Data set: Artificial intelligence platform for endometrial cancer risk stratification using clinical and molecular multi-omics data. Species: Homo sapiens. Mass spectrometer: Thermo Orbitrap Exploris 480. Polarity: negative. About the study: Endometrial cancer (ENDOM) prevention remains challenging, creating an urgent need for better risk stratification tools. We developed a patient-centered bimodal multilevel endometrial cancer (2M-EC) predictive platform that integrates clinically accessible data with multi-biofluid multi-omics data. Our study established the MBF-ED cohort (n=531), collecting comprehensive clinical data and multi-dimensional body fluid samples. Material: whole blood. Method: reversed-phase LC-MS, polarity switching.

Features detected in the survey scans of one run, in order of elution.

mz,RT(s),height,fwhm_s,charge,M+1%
423.384,586,2.1e6,5,1,25
886.553,586,1.1e6,9,-,-
700.527,586,9.6e5,7,-,-
871.532,586,9.1e5,9,-,-
280.114,586,7.6e5,13,-,-
477.395,587,5.4e6,15,-,-
508.304,587,4.3e6,4,1,32
94.981,587,1.7e6,27,-,-
497.421,587,9.6e5,5,-,-
640.479,587,7.2e5,21,-,-
719.486,587,6.9e5,7,-,-
487.379,587,6.5e5,3,-,-
909.549,587,3.2e6,8,1,53
223.028,587,1.5e6,3,-,-
165.041,587,8.6e5,3,-,-
593.550,588,1.5e6,3,-,-
265.254,588,9.4e5,3,-,-
368.241,588,9.2e5,5,-,-
212.850,588,6.9e5,5,-,-
553.483,588,6.8e5,14,-,-
183.012,588,6.8e5,6,-,-
872.536,588,6.6e5,7,-,-
298.246,588,6.5e5,7,-,-
491.341,588,6.2e5,8,-,-
193.855,588,5.8e5,8,-,-
567.535,589,6.0e6,4,1,49
98.939,589,5.4e6,10,-,-
523.437,589,4.7e6,5,1,36
70.817,589,2.7e6,5,-,-
383.189,589,2.7e6,3,-,-
621.509,589,1.7e6,10,1,50
638.463,589,1.6e6,19,1,41
589.517,589,1.5e6,3,1,48
271.228,589,1.4e6,8,-,-
415.322,589,1.0e6,3,-,-
788.544,589,9.0e5,23,-,-
70.815,589,8.0e5,6,-,-
612.448,589,7.8e5,8,-,-
768.554,589,6.4e5,7,-,-
592.421,589,6.2e5,9,-,-
